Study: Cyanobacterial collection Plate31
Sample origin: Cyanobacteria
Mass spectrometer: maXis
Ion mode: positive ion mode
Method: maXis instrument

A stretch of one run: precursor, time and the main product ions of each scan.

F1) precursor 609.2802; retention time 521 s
Dominant (20-100%): 477.2396; 550.2599; 551.2628; 606.4066; 607.2553 | Intermediate (5-20%): 239.1741; 437.2304; 478.2359; 501.3108; 591.2661

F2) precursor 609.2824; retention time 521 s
Dominant (20-100%): 479.2367; 550.2548; 551.2551; 607.2518 | Intermediate (5-20%): 448.2130; 452.2457; 463.2036; 477.2242; 535.2217; 607.3558

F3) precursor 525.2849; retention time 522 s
Dominant (20-100%): 124.8596; 201.1200; 281.7319; 350.3508; 390.7853; 453.0734; 476.0295; 522.6022; 523.2761; 523.5962

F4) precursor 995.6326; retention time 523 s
Dominant (20-100%): 509.3024; 510.3048 | Intermediate (5-20%): 511.3109; 512.3088 | Minor (0-5%): 336.2466; 376.9966; 494.5658; 510.2226; 683.4866; 993.6519

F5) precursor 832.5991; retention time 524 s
Dominant (20-100%): 509.3004; 510.3044 | Intermediate (5-20%): 188.1246; 236.1059; 338.3069; 339.2929; 511.2677; 511.3116; 595.9265; 830.5521

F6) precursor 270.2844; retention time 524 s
Dominant (20-100%): 66.9065; 90.8611; 114.9840; 157.9745; 170.9973; 186.9934; 199.0054; 219.0758; 220.2321; 268.2275

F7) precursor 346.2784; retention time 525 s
Dominant (20-100%): 135.1136; 239.1245; 259.1562; 262.0767; 265.1529; 300.1415; 327.2994

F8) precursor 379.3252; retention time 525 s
Dominant (20-100%): 156.1413; 161.0814; 243.7570; 278.2179; 295.1911; 305.2210; 321.3231; 327.1698; 359.2153; 364.3408

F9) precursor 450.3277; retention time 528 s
Dominant (20-100%): 185.0882; 209.1378; 210.1175; 252.1434; 339.6969; 365.2655; 385.2301; 390.3000; 391.2962; 392.3035

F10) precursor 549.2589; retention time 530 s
Dominant (20-100%): 461.1919; 476.2235; 477.2224; 503.2391; 521.2572; 549.2514 | Intermediate (5-20%): 336.2515; 434.2229; 504.2482; 547.3621

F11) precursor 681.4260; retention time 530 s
Dominant (20-100%): 173.1339; 183.0818; 297.2607; 360.2961; 392.2893; 449.2725; 527.3087; 560.3384; 603.3667; 621.3943

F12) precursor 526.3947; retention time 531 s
Dominant (20-100%): 147.1190; 160.0729; 313.1548; 324.2825; 325.2401; 331.1893; 411.7210; 523.3047; 523.5947; 524.3839

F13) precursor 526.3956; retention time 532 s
Dominant (20-100%): 180.9065; 196.1155; 253.1897; 281.0665; 299.2729; 391.9453; 466.1446; 484.3531; 523.5981; 524.3522

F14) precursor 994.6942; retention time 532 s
Dominant (20-100%): 336.2501; 337.2521; 681.4114 | Intermediate (5-20%): 544.3546; 680.4060; 682.4121; 683.3970; 683.4441; 697.3992; 991.6135

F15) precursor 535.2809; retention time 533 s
Dominant (20-100%): 434.2475; 435.2522; 447.2161; 448.2192; 506.2292; 507.2761; 508.2775; 515.2487; 520.2451; 533.2515

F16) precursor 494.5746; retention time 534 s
Dominant (20-100%): 93.0693; 133.0855; 174.1241; 174.9234; 242.2865; 251.9060; 353.2355; 375.3213; 407.9009; 408.6851

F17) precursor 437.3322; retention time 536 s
Dominant (20-100%): 127.1087; 179.1015; 182.0836; 189.1303; 207.2018; 241.2000; 336.2384; 340.2390; 348.4115; 383.2628

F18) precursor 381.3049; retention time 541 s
Dominant (20-100%): 107.9665; 145.9455; 169.1080; 267.1238; 296.0560; 307.3492; 332.9586; 338.3404; 361.7509; 378.7966

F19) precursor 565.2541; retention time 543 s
Dominant (20-100%): 318.2378; 420.1999; 421.2406; 452.2126; 493.2680; 497.3615; 503.2349; 506.2175; 521.2523; 562.3701

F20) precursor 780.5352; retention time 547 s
Dominant (20-100%): 191.1284; 201.1281; 225.0997; 288.1987; 348.2561; 353.1833; 354.8947; 416.1910; 467.2634; 524.3304

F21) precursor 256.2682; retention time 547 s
Dominant (20-100%): 256.2643 | Minor (0-5%): 94.1265; 127.9000; 129.8566; 140.1451; 160.0249; 173.1487; 185.8007; 227.1678; 238.2546

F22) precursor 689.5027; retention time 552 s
Dominant (20-100%): 318.2417; 429.3095; 447.3228; 448.3208; 671.4841 | Intermediate (5-20%): 394.2366; 572.4157; 627.4762; 628.4865; 672.4865

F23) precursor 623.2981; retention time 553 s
Dominant (20-100%): 318.2395; 530.4136; 535.2695; 545.2524; 546.2603; 564.2740; 573.2526; 603.5071; 605.2751; 621.3862

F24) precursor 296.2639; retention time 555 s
Dominant (20-100%): 109.1097; 142.0851; 256.2612; 257.2644; 278.2466 | Intermediate (5-20%): 96.0726; 183.1130; 197.1885; 225.1672; 256.1871

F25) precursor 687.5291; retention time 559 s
Dominant (20-100%): 200.1650; 201.1663; 318.2390; 319.2460; 333.3013; 336.2592; 447.3171; 671.4904; 672.4893; 687.5383

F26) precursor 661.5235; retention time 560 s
Dominant (20-100%): 263.1624; 264.1639; 266.1425; 336.2510; 464.3554; 544.4451; 595.2177; 643.4919; 659.4305; 659.4858

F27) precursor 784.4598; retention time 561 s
Dominant (20-100%): 130.0971; 208.1429; 264.2692; 336.2681; 433.2153; 496.3082; 579.3640; 713.4770; 780.5168; 782.4915

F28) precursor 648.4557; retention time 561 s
Dominant (20-100%): 137.0799; 226.9499; 318.2447; 336.2458; 337.2502; 374.2741; 565.5685; 606.3726; 627.4610; 646.4898

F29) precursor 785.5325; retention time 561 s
Dominant (20-100%): 226.9510; 265.1752; 334.2085; 396.2833; 494.5651; 579.3436; 767.5925; 781.5021; 782.5087; 783.5869

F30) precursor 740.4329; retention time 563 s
Dominant (20-100%): 487.3892; 535.3242; 536.3323 | Intermediate (5-20%): 186.1315; 247.8255; 388.2551; 568.2927; 708.9590; 736.4996; 737.5191

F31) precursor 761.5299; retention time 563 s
Dominant (20-100%): 124.0488; 291.2674; 315.1541; 428.9379; 476.3145; 489.3110; 511.3928; 621.4014; 673.9199; 720.4461

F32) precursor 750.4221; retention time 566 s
Dominant (20-100%): 709.3781; 710.3843; 711.3760 | Intermediate (5-20%): 285.1993; 359.1908; 378.3579; 457.1258; 693.3171; 712.3816; 748.4632

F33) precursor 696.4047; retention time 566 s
Dominant (20-100%): 491.2974; 492.2987; 696.3963 | Intermediate (5-20%): 358.2979; 364.2788; 431.2711; 493.2964; 692.4767; 693.4636; 694.4875

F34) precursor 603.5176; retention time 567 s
Dominant (20-100%): 158.9713; 217.1472; 253.1767; 266.1732; 289.1445; 403.2764; 448.9882; 530.4180; 531.4171; 603.5186

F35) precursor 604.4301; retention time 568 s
Dominant (20-100%): 238.1483; 285.1515; 308.2583; 318.2363; 354.2207; 371.2179; 432.2854; 457.3192; 531.4170; 602.4670

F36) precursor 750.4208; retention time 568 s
Dominant (20-100%): 709.3757; 710.3828; 711.3749 | Intermediate (5-20%): 93.9178; 146.1256; 226.9478; 296.2557; 669.4731; 712.3828; 713.3859

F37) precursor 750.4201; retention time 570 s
Dominant (20-100%): 709.3795; 710.3880; 711.3796 | Intermediate (5-20%): 192.1009; 242.1410; 653.2952; 693.3449; 695.3486; 709.0610; 712.3788

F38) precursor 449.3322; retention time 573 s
Dominant (20-100%): 184.8818; 188.0943; 194.1999; 278.1446; 291.2265; 294.2980; 296.2577; 309.1987; 334.2814; 429.3830

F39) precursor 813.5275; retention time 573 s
Dominant (20-100%): 75.0332; 147.1113; 196.0681; 234.1645; 239.1458; 327.2126; 340.2205; 517.3948; 610.7964; 634.4135

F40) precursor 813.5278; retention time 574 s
Dominant (20-100%): 216.1485; 226.9459; 267.6995; 307.3767; 431.3111; 444.3493; 488.4117; 662.9444; 665.3499; 811.5804

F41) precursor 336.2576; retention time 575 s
Dominant (20-100%): 96.0886; 109.0985; 111.0739; 114.0830; 128.1049; 163.1450; 235.2531; 249.2160; 311.2971; 319.2911

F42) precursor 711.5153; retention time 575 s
Dominant (20-100%): 170.1160; 237.1587; 296.2532; 313.2103; 388.2151; 553.4329; 619.3949; 642.3939; 664.5597; 709.5041

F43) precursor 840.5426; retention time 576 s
Dominant (20-100%): 141.9151; 180.1071; 210.1486; 216.1399; 306.2125; 458.2122; 625.3977; 651.4070; 652.4207; 832.3818

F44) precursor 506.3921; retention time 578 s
Dominant (20-100%): 201.1082; 290.2065; 334.2236; 348.6756; 416.9300; 418.3257; 419.3389; 494.9937; 503.3264; 504.4056

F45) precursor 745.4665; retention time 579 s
Dominant (20-100%): 233.1601; 709.3810; 743.5531 | Intermediate (5-20%): 147.0850; 176.1310; 232.1288; 277.1789; 510.3383; 742.4653; 742.5479

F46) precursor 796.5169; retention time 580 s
Dominant (20-100%): 216.1434; 217.1449; 218.1450; 289.9412; 343.8872; 581.3710; 582.3712; 583.3780; 607.3805; 608.3784

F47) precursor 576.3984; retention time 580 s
Dominant (20-100%): 267.1792; 274.2587; 276.1529; 336.2316; 507.3397; 524.3304; 557.4301; 573.4083; 573.8943; 574.4023

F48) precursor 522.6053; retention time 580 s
Dominant (20-100%): 138.0887; 166.1346; 185.9852; 290.3175; 298.3549; 309.2028; 401.2201; 437.1844; 489.2985; 502.3760

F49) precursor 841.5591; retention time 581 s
Dominant (20-100%): 158.9642; 210.1460; 235.1557; 239.1582; 296.2657; 307.2201; 439.2966; 711.9092; 827.2745; 837.5898

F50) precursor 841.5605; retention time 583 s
Dominant (20-100%): 226.9484; 310.2271; 354.8978; 465.2041; 566.8949; 703.3213; 837.8213; 838.5311; 838.5764; 839.5682

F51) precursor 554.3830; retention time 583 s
Dominant (20-100%): 200.1048; 243.2102; 336.2491; 379.9813; 467.7961; 472.4955; 488.6772; 551.4021; 551.6432; 552.4273

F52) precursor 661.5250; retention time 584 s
Dominant (20-100%): 629.2714; 659.2812 | Intermediate (5-20%): 263.1609; 318.2402; 336.2542; 509.1980; 527.2115; 544.4417; 628.2656; 643.4608

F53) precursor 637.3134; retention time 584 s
Dominant (20-100%): 535.2675; 545.2546; 546.2549; 563.2657; 573.2492 | Intermediate (5-20%): 459.2236; 503.2401; 536.2665; 574.2548; 605.2813

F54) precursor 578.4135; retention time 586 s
Dominant (20-100%): 166.0466; 204.0001; 263.1313; 362.2292; 363.2345; 385.2878; 575.5237; 576.3922; 576.4509; 576.8853

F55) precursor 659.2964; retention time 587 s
Dominant (20-100%): 263.1543; 318.2392; 336.2554; 350.2295; 509.1861; 527.2051; 528.2061; 542.2220; 628.2655; 629.2674

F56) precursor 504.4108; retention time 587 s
Dominant (20-100%): 172.1203; 178.9919; 180.0746; 184.8842; 263.1531; 290.2088; 414.7857; 418.3230; 486.3875; 501.3119

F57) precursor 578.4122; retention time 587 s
Dominant (20-100%): 280.2209; 302.2074; 362.2270; 363.2340; 576.3745 | Intermediate (5-20%): 140.0832; 166.0412; 322.2592; 340.1868; 576.8890

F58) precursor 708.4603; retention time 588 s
Dominant (20-100%): 216.1413; 493.3157; 494.3154; 519.3309; 520.3326 | Intermediate (5-20%): 301.9134; 413.2698; 474.2459; 522.3327; 704.4969

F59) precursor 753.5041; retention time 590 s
Dominant (20-100%): 709.3820; 753.4932 | Intermediate (5-20%): 710.3855; 711.3810; 712.3862 | Minor (0-5%): 264.1243; 563.3500; 695.3582; 713.3909; 749.5359

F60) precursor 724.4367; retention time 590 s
Dominant (20-100%): 121.1077; 318.2424; 336.2516; 337.2638; 409.2408; 410.4635; 425.3394; 492.3358; 721.4830; 722.4482
